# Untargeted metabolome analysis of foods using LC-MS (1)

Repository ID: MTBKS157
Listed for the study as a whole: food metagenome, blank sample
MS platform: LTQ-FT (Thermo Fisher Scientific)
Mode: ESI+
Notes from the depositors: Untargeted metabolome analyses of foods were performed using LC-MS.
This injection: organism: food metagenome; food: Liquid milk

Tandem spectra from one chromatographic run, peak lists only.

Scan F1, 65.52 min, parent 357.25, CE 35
ms2 <- data.frame(mz_array = c(163.0045, 229.1632, 321.3928, 339.3112),
  intensity_array = c(34, 75, 181, 999))

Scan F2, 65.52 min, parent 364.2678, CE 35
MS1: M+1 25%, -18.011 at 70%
ms2 <- data.frame(mz_array = c(135.0049, 195.0795, 203.0058, 211.2504, 293.2410, 305.1550, 310.9182, 315.2698, 316.9925, 321.1461, 328.8364, 345.8820, 346.6825, 347.4026),
  intensity_array = c(64, 68, 359, 68, 90, 765, 64, 77, 86, 67, 374, 378, 572, 999))

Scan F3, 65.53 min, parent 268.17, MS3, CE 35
ms2 <- data.frame(mz_array = c(212.0876, 252.1288),
  intensity_array = c(999, 67))

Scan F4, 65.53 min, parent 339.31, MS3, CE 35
ms2 <- data.frame(mz_array = c(119.0716, 131.1493, 132.9695, 213.2526, 228.8488, 231.1013, 241.3568, 283.3578, 303.3868, 321.3234),
  intensity_array = c(44, 34, 47, 33, 38, 46, 35, 41, 112, 999))

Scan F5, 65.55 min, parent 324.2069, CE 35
ms2 <- data.frame(mz_array = c(268.2294),
  intensity_array = c(999))

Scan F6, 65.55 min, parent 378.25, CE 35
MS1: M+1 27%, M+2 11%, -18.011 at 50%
ms2 <- data.frame(mz_array = c(123.1036, 127.0459, 136.8362, 165.0387, 169.1410, 223.0607, 225.0761, 227.2131, 288.7377, 295.2099, 329.0014, 343.0149, 360.0439, 361.0629),
  intensity_array = c(105, 115, 104, 122, 146, 102, 111, 102, 195, 249, 177, 999, 917, 833))

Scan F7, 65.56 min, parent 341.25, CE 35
ms2 <- data.frame(mz_array = c(173.0486, 186.8653, 202.8495, 228.7675, 247.2995, 253.1216, 289.8539, 295.2427, 323.2080),
  intensity_array = c(45, 32, 46, 40, 38, 72, 31, 40, 999))

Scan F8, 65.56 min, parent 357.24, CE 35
ms2 <- data.frame(mz_array = c(268.9624, 339.2109),
  intensity_array = c(69, 999))

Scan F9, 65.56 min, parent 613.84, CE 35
ms2 <- data.frame(mz_array = c(432.9006, 467.1227, 471.2805, 481.1292, 489.9495, 493.3943, 499.2028, 595.4510, 596.4023, 597.1603, 604.5963),
  intensity_array = c(216, 302, 202, 120, 157, 102, 193, 206, 228, 207, 999))

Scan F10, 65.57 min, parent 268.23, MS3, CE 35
ms2 <- data.frame(mz_array = c(212.1211, 252.2165),
  intensity_array = c(999, 55))

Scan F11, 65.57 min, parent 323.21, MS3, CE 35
ms2 <- data.frame(mz_array = c(135.1169, 169.3394, 181.4367, 195.4296, 201.1160, 204.8819, 239.5210, 247.2967, 249.0360, 252.9888, 267.1625, 287.4984, 295.3056, 305.5314),
  intensity_array = c(221, 168, 410, 232, 258, 325, 207, 277, 138, 170, 170, 907, 237, 999))

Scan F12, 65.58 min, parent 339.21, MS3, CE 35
ms2 <- data.frame(mz_array = c(149.0784, 210.9474, 227.1390, 233.0774, 245.2531, 303.2518, 321.2160),
  intensity_array = c(37, 57, 75, 36, 50, 55, 999))

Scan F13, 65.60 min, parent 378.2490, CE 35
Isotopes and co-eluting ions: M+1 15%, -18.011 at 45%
ms2 <- data.frame(mz_array = c(145.0335, 151.0052, 169.1247, 183.1684, 206.9404, 211.1726, 216.1937, 265.2008, 288.8974, 329.1572, 343.2169, 347.3428, 360.3424, 361.2564),
  intensity_array = c(258, 121, 149, 148, 299, 120, 264, 147, 246, 120, 541, 136, 999, 406))

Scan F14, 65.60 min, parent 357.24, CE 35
ms2 <- data.frame(mz_array = c(245.1125, 321.2569, 339.2625),
  intensity_array = c(48, 125, 999))

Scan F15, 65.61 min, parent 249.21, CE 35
ms2 <- data.frame(mz_array = c(116.9063, 150.9454, 159.1319, 172.9792, 175.1247, 213.1106, 221.0994, 231.1220, 232.2199),
  intensity_array = c(174, 37, 65, 999, 31, 48, 53, 155, 53))

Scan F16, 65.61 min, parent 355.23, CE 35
ms2 <- data.frame(mz_array = c(279.0338, 285.3216, 313.7034, 319.2358, 337.2614),
  intensity_array = c(34, 43, 310, 44, 999))

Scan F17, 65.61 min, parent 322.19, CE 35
ms2 <- data.frame(mz_array = c(94.9167, 181.1252, 196.2430, 269.0860, 277.9070, 280.0155, 280.9379, 286.1405, 293.9796, 304.1201),
  intensity_array = c(52, 50, 54, 48, 226, 75, 86, 221, 159, 999))

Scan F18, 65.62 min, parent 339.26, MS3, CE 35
ms2 <- data.frame(mz_array = c(206.8582, 215.1538, 227.0205, 243.2236, 260.5118, 263.0475, 293.4975, 303.3457, 321.3151),
  intensity_array = c(37, 49, 61, 79, 42, 38, 32, 152, 999))

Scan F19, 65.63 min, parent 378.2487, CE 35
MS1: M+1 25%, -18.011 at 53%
ms2 <- data.frame(mz_array = c(108.9297, 111.1177, 133.0881, 135.1729, 144.9468, 181.1905, 279.1151, 288.9571, 295.1075, 320.1596, 328.8985, 357.2249, 359.9959, 361.1881),
  intensity_array = c(127, 96, 89, 118, 84, 93, 74, 75, 82, 201, 88, 92, 999, 512))

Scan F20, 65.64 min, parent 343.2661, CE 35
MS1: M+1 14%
ms2 <- data.frame(mz_array = c(325.3120),
  intensity_array = c(999))

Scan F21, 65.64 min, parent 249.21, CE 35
ms2 <- data.frame(mz_array = c(114.9194, 133.1211, 173.1506, 175.0255, 189.0249, 231.2559),
  intensity_array = c(193, 34, 999, 31, 91, 115))

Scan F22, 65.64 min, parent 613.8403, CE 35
ms2 <- data.frame(mz_array = c(324.9037, 327.4058, 373.3138, 402.7072, 439.4723, 443.8789, 467.3804, 539.3657, 548.2474, 568.0519, 595.5278, 596.6797, 605.6395),
  intensity_array = c(256, 501, 166, 277, 330, 752, 360, 619, 355, 491, 390, 999, 197))

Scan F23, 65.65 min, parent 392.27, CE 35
ms2 <- data.frame(mz_array = c(149.0970, 166.9867, 168.1851, 190.8447, 220.1876, 247.1798, 249.2264, 257.2234, 280.2433, 309.2695, 312.8228, 325.2970, 342.6770, 343.3056),
  intensity_array = c(755, 230, 240, 999, 314, 410, 177, 220, 399, 265, 198, 390, 283, 168))

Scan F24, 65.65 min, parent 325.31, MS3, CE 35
ms2 <- data.frame(mz_array = c(131.0522, 149.0817, 155.1794, 156.8924, 168.7051, 171.1883, 172.9498, 187.2198, 199.1325, 225.3134, 243.1596, 247.2648, 269.1428, 307.3163),
  intensity_array = c(99, 93, 107, 90, 123, 105, 117, 113, 89, 72, 145, 356, 120, 999))

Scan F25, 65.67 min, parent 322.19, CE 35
ms2 <- data.frame(mz_array = c(240.2758, 262.2592, 278.6901, 294.7299, 304.3585),
  intensity_array = c(719, 329, 999, 409, 648))

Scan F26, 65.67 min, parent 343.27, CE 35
ms2 <- data.frame(mz_array = c(185.8411, 325.2583),
  intensity_array = c(30, 999))

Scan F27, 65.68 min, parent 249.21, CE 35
ms2 <- data.frame(mz_array = c(114.8680, 116.8706, 172.9287, 175.0742, 204.9706, 231.1404),
  intensity_array = c(190, 97, 999, 36, 41, 133))

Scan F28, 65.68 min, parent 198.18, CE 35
ms2 <- data.frame(mz_array = c(68.9914, 80.9336, 83.0425, 95.0033, 96.9036, 100.0224, 106.9944, 111.1041, 114.0789, 121.0484, 128.0769, 156.0745, 156.9370, 180.1416),
  intensity_array = c(485, 545, 875, 511, 999, 553, 523, 669, 643, 624, 554, 381, 366, 567))

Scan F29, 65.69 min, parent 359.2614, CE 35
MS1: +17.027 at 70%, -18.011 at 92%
ms2 <- data.frame(mz_array = c(185.8078, 186.9433, 201.0135, 207.1452, 251.0914, 318.2725, 323.2858, 324.2156, 341.2112),
  intensity_array = c(57, 42, 38, 85, 202, 49, 146, 96, 999))

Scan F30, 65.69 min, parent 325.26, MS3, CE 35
ms2 <- data.frame(mz_array = c(79.3800, 123.4328, 145.0202, 169.1736, 181.2290, 185.1496, 188.9503, 205.0314, 211.1445, 247.2501, 249.0966, 283.4141, 295.3035, 307.3900),
  intensity_array = c(174, 205, 194, 316, 236, 260, 235, 185, 191, 237, 226, 389, 175, 999))

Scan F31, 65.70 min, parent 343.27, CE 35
ms2 <- data.frame(mz_array = c(325.3148),
  intensity_array = c(999))

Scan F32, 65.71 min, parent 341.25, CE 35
ms2 <- data.frame(mz_array = c(121.0632, 283.2661, 305.0621, 323.3255),
  intensity_array = c(34, 39, 51, 999))

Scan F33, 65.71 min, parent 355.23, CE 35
ms2 <- data.frame(mz_array = c(243.1695, 309.1483, 311.2668, 313.9133, 319.3379, 320.2146, 331.7024, 337.3275),
  intensity_array = c(47, 35, 31, 164, 73, 34, 49, 999))

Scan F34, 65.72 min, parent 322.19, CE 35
ms2 <- data.frame(mz_array = c(94.8865, 126.8574, 234.2053, 235.1697, 251.9534, 271.0481, 286.0754, 304.2884, 305.2683),
  intensity_array = c(650, 153, 269, 600, 641, 475, 352, 889, 999))

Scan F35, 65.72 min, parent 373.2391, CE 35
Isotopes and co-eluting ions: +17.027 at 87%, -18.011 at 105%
ms2 <- data.frame(mz_array = c(129.1216, 214.9934, 225.1284, 229.8073, 235.1808, 263.2187, 279.3037, 304.1648, 309.2232, 311.3767, 323.7081, 332.2537, 337.3779, 355.4141),
  intensity_array = c(97, 47, 36, 56, 72, 36, 106, 52, 118, 65, 44, 49, 295, 999))

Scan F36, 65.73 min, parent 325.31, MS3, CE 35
ms2 <- data.frame(mz_array = c(109.0845, 111.0779, 141.0108, 171.2283, 183.0350, 185.3105, 211.0468, 225.1417, 229.2082, 243.2969, 247.2837, 269.3041, 289.2538, 307.2995),
  intensity_array = c(53, 67, 54, 40, 138, 54, 41, 50, 77, 55, 317, 94, 40, 999))

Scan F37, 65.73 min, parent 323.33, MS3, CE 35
ms2 <- data.frame(mz_array = c(121.1993, 128.8235, 161.1018, 168.9225, 171.2358, 182.7057, 199.1436, 203.2089, 241.2756, 245.2080, 247.2347, 281.3709, 295.1538, 305.1894),
  intensity_array = c(208, 142, 104, 166, 228, 95, 148, 119, 94, 177, 823, 96, 185, 999))

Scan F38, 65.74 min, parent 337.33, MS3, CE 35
ms2 <- data.frame(mz_array = c(141.0491, 145.0157, 149.0734, 180.9516, 185.0753, 197.1292, 207.1017, 222.9550, 227.1979, 243.1428, 247.5492, 259.2222, 295.2121, 319.2779),
  intensity_array = c(119, 225, 83, 114, 202, 110, 92, 117, 93, 349, 75, 108, 67, 999))

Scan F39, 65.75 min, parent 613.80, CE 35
ms2 <- data.frame(mz_array = c(243.2371, 425.1098, 446.2623, 489.9235, 539.5457, 572.8267, 575.5394, 577.0967, 578.8051, 596.4040),
  intensity_array = c(999, 401, 366, 431, 470, 342, 575, 651, 431, 292))

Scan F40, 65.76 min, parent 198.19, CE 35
ms2 <- data.frame(mz_array = c(68.9844, 81.0864, 83.0373, 94.8967, 96.8555, 107.0141, 109.1344, 113.9770, 121.0854, 122.8929, 124.9589, 126.0962, 156.1514, 180.0533),
  intensity_array = c(313, 149, 999, 503, 747, 294, 164, 327, 481, 106, 260, 83, 129, 166))

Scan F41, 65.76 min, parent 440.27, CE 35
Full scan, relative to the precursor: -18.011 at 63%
ms2 <- data.frame(mz_array = c(203.0198, 205.1229, 241.2881, 265.3293, 353.3137, 387.1695, 397.4107, 404.4563, 405.1515, 419.0930, 420.7755, 421.5096, 422.2709, 423.0807),
  intensity_array = c(142, 211, 148, 134, 127, 166, 158, 371, 225, 169, 158, 425, 999, 313))

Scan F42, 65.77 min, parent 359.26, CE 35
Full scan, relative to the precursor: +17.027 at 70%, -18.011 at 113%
ms2 <- data.frame(mz_array = c(159.8227, 247.1313, 251.2839, 265.1848, 310.0233, 313.0588, 323.2915, 338.9608, 341.2861),
  intensity_array = c(34, 37, 30, 78, 53, 97, 164, 32, 999))

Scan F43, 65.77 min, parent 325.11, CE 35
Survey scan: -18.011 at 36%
ms2 <- data.frame(mz_array = c(213.1884, 261.2229, 264.2634, 268.1527, 269.2143, 271.1355, 277.2614, 278.8882, 288.9888, 307.2443),
  intensity_array = c(68, 38, 31, 999, 879, 33, 35, 36, 118, 292))

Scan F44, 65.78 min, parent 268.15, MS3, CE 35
ms2 <- data.frame(mz_array = c(212.0847, 252.2335),
  intensity_array = c(999, 103))

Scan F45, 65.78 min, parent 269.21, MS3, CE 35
ms2 <- data.frame(mz_array = c(211.9333, 213.1780, 251.7844, 254.0976),
  intensity_array = c(326, 999, 56, 51))

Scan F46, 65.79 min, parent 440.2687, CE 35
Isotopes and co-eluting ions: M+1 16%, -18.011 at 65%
ms2 <- data.frame(mz_array = c(131.1583, 147.1465, 175.1881, 254.7840, 286.1449, 331.3817, 349.7781, 353.3132, 382.1176, 386.8689, 394.3706, 422.2933, 427.7265, 438.3453),
  intensity_array = c(259, 419, 552, 183, 184, 316, 228, 230, 440, 332, 353, 999, 284, 401))

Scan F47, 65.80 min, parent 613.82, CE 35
ms2 <- data.frame(mz_array = c(379.0135, 520.3301, 525.2892, 528.3117, 595.1197, 596.3204),
  intensity_array = c(394, 127, 554, 999, 368, 189))

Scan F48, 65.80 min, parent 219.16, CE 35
ms2 <- data.frame(mz_array = c(201.0529),
  intensity_array = c(999))

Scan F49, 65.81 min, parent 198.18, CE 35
ms2 <- data.frame(mz_array = c(68.9679, 81.0004, 82.8709, 92.8857, 95.0405, 96.9904, 99.9375, 106.9787, 109.0944, 111.0739, 121.0523, 125.0066, 128.0601, 180.1091),
  intensity_array = c(464, 284, 517, 500, 462, 999, 285, 359, 234, 551, 394, 301, 334, 307))

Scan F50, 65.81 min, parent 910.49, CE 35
ms2 <- data.frame(mz_array = c(646.0604, 799.4316, 888.5630, 892.4820),
  intensity_array = c(310, 999, 662, 195))

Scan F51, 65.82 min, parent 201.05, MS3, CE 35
ms2 <- data.frame(mz_array = c(88.9439, 103.0186, 126.8647, 127.5084, 145.1582),
  intensity_array = c(32, 73, 999, 53, 318))

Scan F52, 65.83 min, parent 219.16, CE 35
ms2 <- data.frame(mz_array = c(172.9989, 201.0800),
  intensity_array = c(33, 999))

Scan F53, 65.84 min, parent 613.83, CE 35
ms2 <- data.frame(mz_array = c(336.2100, 433.1461, 453.5378, 537.2459, 549.3758, 553.3005, 596.4410),
  intensity_array = c(320, 972, 999, 242, 999, 938, 908))

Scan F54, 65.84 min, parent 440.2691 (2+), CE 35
ms2 <- data.frame(mz_array = c(175.2563, 193.2251, 208.9705, 221.5936, 241.1457, 297.2183, 309.2372, 324.4858, 350.4384, 387.2191, 421.7262, 422.4695, 423.6077, 600.9067),
  intensity_array = c(420, 231, 295, 238, 324, 513, 306, 497, 503, 430, 246, 999, 238, 304))

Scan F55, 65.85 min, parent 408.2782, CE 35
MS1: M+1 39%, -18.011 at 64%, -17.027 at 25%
ms2 <- data.frame(mz_array = c(126.9626, 196.9310, 259.1732, 273.2659, 299.3412, 314.8447, 321.8934, 337.4135, 341.4084, 355.2780, 359.3197, 366.8960, 390.1362, 391.3097),
  intensity_array = c(96, 94, 98, 77, 70, 63, 63, 97, 211, 63, 58, 280, 999, 243))

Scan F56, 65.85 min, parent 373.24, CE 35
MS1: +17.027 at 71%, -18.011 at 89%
ms2 <- data.frame(mz_array = c(124.9944, 161.0753, 168.8460, 211.2417, 273.2386, 279.2504, 281.2576, 309.3725, 326.9509, 335.0114, 338.2113, 345.3600, 354.6654, 355.3849),
  intensity_array = c(264, 79, 76, 149, 116, 220, 79, 161, 76, 154, 486, 127, 370, 999))

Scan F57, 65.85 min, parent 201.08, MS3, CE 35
ms2 <- data.frame(mz_array = c(88.9936, 109.1049, 121.1214, 127.0365, 145.1555),
  intensity_array = c(97, 164, 74, 999, 290))

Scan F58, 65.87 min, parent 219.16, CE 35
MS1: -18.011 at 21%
ms2 <- data.frame(mz_array = c(201.1745),
  intensity_array = c(999))

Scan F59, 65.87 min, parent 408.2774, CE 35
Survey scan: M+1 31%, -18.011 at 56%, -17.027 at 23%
ms2 <- data.frame(mz_array = c(170.0021, 172.8337, 197.1145, 282.1887, 321.1689, 337.0285, 345.1855, 363.7503, 373.2774, 380.7515, 390.1830),
  intensity_array = c(113, 658, 207, 250, 154, 469, 173, 368, 237, 537, 999))

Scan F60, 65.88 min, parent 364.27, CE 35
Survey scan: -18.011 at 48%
ms2 <- data.frame(mz_array = c(108.9617, 134.9729, 145.0815, 162.1945, 202.9765, 210.8750, 220.1895, 248.0223, 252.8742, 304.9766, 315.2914, 328.7519, 346.2449, 347.1474),
  intensity_array = c(43, 36, 74, 40, 94, 36, 198, 102, 155, 264, 174, 81, 205, 999))

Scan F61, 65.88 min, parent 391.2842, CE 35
ms2 <- data.frame(mz_array = c(148.9622, 149.9804, 166.9080, 169.1043, 219.1646, 325.2984, 331.6907, 341.0487, 342.7725, 348.2474, 356.8287, 363.8986, 373.7640, 374.4035),
  intensity_array = c(999, 730, 349, 188, 180, 354, 210, 195, 657, 357, 480, 248, 385, 307))

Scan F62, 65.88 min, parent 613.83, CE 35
ms2 <- data.frame(mz_array = c(291.2543, 307.2485, 327.8184, 385.1710, 441.4690, 454.2439, 467.2479, 478.8558, 540.8694, 554.8167, 559.4993, 568.4614, 589.3964, 596.0560),
  intensity_array = c(320, 271, 227, 250, 999, 237, 230, 201, 276, 416, 301, 394, 357, 782))

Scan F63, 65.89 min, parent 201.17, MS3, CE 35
ms2 <- data.frame(mz_array = c(66.9898, 88.9906, 108.9622, 126.8927, 145.0077, 185.8890),
  intensity_array = c(68, 67, 181, 999, 364, 48))

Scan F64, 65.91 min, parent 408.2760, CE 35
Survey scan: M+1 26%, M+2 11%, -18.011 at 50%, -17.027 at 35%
ms2 <- data.frame(mz_array = c(175.1565, 197.1185, 228.8568, 263.1518, 280.1936, 285.3105, 311.3057, 323.3833, 340.6977, 355.1527, 359.1730, 389.4402, 390.2918, 391.4801),
  intensity_array = c(205, 236, 201, 176, 292, 168, 141, 287, 282, 145, 516, 160, 999, 878))

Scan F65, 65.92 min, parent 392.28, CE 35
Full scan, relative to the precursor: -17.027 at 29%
ms2 <- data.frame(mz_array = c(137.1075, 149.0532, 150.0266, 152.9823, 166.8050, 172.9183, 274.9743, 280.0285, 341.0263, 342.8282, 356.9871, 360.7766, 366.1353, 374.0018),
  intensity_array = c(133, 999, 408, 279, 333, 308, 154, 430, 117, 137, 129, 110, 131, 320))

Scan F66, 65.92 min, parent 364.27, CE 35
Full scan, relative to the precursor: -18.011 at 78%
ms2 <- data.frame(mz_array = c(147.1199, 151.1629, 197.0662, 203.0726, 271.0336, 292.3273, 295.2526, 305.1132, 307.1933, 315.0047, 328.9896, 333.0464, 346.0333, 347.1822),
  intensity_array = c(172, 118, 98, 151, 95, 187, 249, 750, 80, 269, 184, 319, 385, 999))

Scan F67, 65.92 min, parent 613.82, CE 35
ms2 <- data.frame(mz_array = c(343.1019, 357.0380, 427.3571, 459.3320, 460.4714, 515.0190, 527.2798, 531.2292, 559.3768, 567.3432, 572.8666, 595.0649, 596.4603),
  intensity_array = c(291, 311, 397, 294, 192, 406, 439, 417, 999, 397, 473, 810, 532))

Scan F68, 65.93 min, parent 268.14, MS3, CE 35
ms2 <- data.frame(mz_array = c(212.0732, 252.1757),
  intensity_array = c(999, 76))

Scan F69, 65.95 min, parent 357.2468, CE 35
ms2 <- data.frame(mz_array = c(321.3573, 339.2675),
  intensity_array = c(65, 999))

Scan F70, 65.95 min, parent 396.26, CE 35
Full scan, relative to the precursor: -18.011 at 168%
ms2 <- data.frame(mz_array = c(149.0916, 187.1277, 267.0994, 271.1599, 278.7177, 292.2838, 306.2437, 341.6930, 350.2248, 367.9205, 377.2686, 378.2824, 379.4173, 387.2083),
  intensity_array = c(47, 43, 75, 36, 63, 45, 148, 41, 134, 45, 63, 999, 127, 87))

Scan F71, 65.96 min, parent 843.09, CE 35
ms2 <- data.frame(mz_array = c(428.3071, 602.7434, 649.6566, 681.5271, 735.0728, 744.7846, 762.5138, 763.6999, 789.0912, 806.7366, 810.4295),
  intensity_array = c(797, 519, 725, 309, 999, 319, 136, 967, 539, 793, 800))

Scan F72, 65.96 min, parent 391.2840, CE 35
ms2 <- data.frame(mz_array = c(150.0120, 151.0152, 227.0518, 255.3060, 279.1422, 280.0974, 313.9952, 325.2491, 343.1481, 343.8414, 346.1476, 357.2002, 375.2994, 377.8608),
  intensity_array = c(637, 696, 257, 240, 246, 999, 309, 777, 685, 328, 516, 724, 246, 322))

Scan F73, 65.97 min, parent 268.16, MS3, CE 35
ms2 <- data.frame(mz_array = c(212.0489, 252.1478),
  intensity_array = c(999, 40))

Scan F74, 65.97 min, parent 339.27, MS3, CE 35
ms2 <- data.frame(mz_array = c(115.1724, 119.0360, 149.1447, 172.9924, 183.0874, 213.2551, 240.2339, 245.2435, 283.2020, 303.4429, 311.4580, 321.3811),
  intensity_array = c(35, 35, 75, 58, 40, 69, 33, 74, 75, 147, 32, 999))

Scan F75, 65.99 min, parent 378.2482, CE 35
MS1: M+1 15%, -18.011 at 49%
ms2 <- data.frame(mz_array = c(108.9405, 112.9514, 130.9916, 132.9111, 144.9627, 151.0684, 152.9013, 156.9471, 183.0778, 194.9135, 342.6746, 360.3468, 361.1165, 369.3028),
  intensity_array = c(172, 212, 236, 223, 245, 240, 230, 200, 354, 237, 332, 354, 999, 215))

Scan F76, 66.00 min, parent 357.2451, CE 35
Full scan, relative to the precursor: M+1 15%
ms2 <- data.frame(mz_array = c(297.3342, 321.3329, 339.3246),
  intensity_array = c(39, 85, 999))

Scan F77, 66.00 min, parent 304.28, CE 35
ms2 <- data.frame(mz_array = c(163.1161, 184.8923, 218.9196, 242.2683, 251.2733, 256.3243, 263.0185, 268.9671, 272.7056, 287.0044),
  intensity_array = c(99, 34, 43, 58, 31, 999, 50, 87, 45, 149))

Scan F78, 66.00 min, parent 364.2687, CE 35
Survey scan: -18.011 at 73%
ms2 <- data.frame(mz_array = c(108.9540, 123.0110, 195.0174, 203.2188, 204.8614, 253.0758, 275.0832, 299.0461, 305.2283, 323.2162, 335.0886, 346.1519, 347.1130, 355.1714),
  intensity_array = c(76, 90, 73, 361, 85, 241, 170, 126, 805, 429, 205, 650, 999, 144))

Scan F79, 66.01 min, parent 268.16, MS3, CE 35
ms2 <- data.frame(mz_array = c(212.0745, 252.1183),
  intensity_array = c(999, 40))

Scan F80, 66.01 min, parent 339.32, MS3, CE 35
ms2 <- data.frame(mz_array = c(137.0073, 160.9818, 169.1946, 197.2122, 200.9518, 227.1099, 245.3401, 279.2894, 302.9670, 310.8323, 321.2370),
  intensity_array = c(60, 33, 49, 76, 45, 40, 85, 50, 37, 48, 999))

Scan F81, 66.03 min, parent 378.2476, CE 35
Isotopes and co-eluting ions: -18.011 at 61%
ms2 <- data.frame(mz_array = c(118.9413, 146.9278, 150.8709, 165.0345, 167.0872, 169.1695, 183.1337, 244.9727, 255.0810, 278.2340, 289.1465, 342.8836, 360.2337, 361.1152),
  intensity_array = c(202, 133, 122, 121, 127, 130, 310, 115, 143, 123, 203, 999, 899, 949))

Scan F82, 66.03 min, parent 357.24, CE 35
ms2 <- data.frame(mz_array = c(321.3833, 339.2658),
  intensity_array = c(79, 999))

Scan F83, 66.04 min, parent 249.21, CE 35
ms2 <- data.frame(mz_array = c(100.9308, 116.9440, 121.1339, 173.0228, 174.9945, 230.9635),
  intensity_array = c(40, 87, 34, 999, 56, 182))

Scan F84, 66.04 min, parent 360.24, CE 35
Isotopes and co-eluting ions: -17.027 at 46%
ms2 <- data.frame(mz_array = c(215.1076, 226.8828, 249.1570, 251.1243, 270.2037, 271.1389, 293.2454, 297.0892, 307.3024, 311.2238, 324.9520, 341.2820, 342.3411, 343.0562),
  intensity_array = c(564, 431, 323, 308, 407, 310, 291, 598, 675, 479, 999, 396, 977, 789))

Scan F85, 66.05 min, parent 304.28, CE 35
ms2 <- data.frame(mz_array = c(121.9197, 168.9508, 242.2206, 256.2709, 262.8625, 269.1945, 286.2396, 286.9225),
  intensity_array = c(71, 68, 34, 999, 100, 37, 361, 38))

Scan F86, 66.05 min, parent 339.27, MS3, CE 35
ms2 <- data.frame(mz_array = c(121.0128, 163.0536, 183.0648, 201.1845, 211.2355, 213.1299, 245.2102, 257.3084, 283.2712, 301.2104, 303.2152, 311.0461, 321.3609),
  intensity_array = c(62, 61, 46, 34, 58, 64, 60, 44, 47, 45, 136, 126, 999))

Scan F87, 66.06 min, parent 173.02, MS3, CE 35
ms2 <- data.frame(mz_array = c(58.9999, 97.1613, 98.7123, 114.8868, 116.3066, 116.9269),
  intensity_array = c(365, 77, 77, 440, 132, 999))

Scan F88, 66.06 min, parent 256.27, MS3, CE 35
ms2 <- data.frame(mz_array = c(87.9746),
  intensity_array = c(999))

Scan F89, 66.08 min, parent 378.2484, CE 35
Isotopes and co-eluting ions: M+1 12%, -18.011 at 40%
ms2 <- data.frame(mz_array = c(136.9878, 139.1372, 145.0762, 166.9641, 175.0793, 191.2180, 225.1207, 291.1144, 310.8504, 322.0372, 328.8989, 343.2285, 360.0922, 361.1054),
  intensity_array = c(220, 124, 199, 163, 81, 97, 83, 79, 282, 202, 185, 271, 612, 999))

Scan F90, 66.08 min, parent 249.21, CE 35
ms2 <- data.frame(mz_array = c(116.8562, 172.8933, 174.8511, 203.0053, 207.1575, 231.1186),
  intensity_array = c(50, 999, 100, 44, 32, 263))

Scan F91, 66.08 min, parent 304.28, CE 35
ms2 <- data.frame(mz_array = c(122.0127, 256.2711, 286.3255),
  intensity_array = c(51, 999, 209))
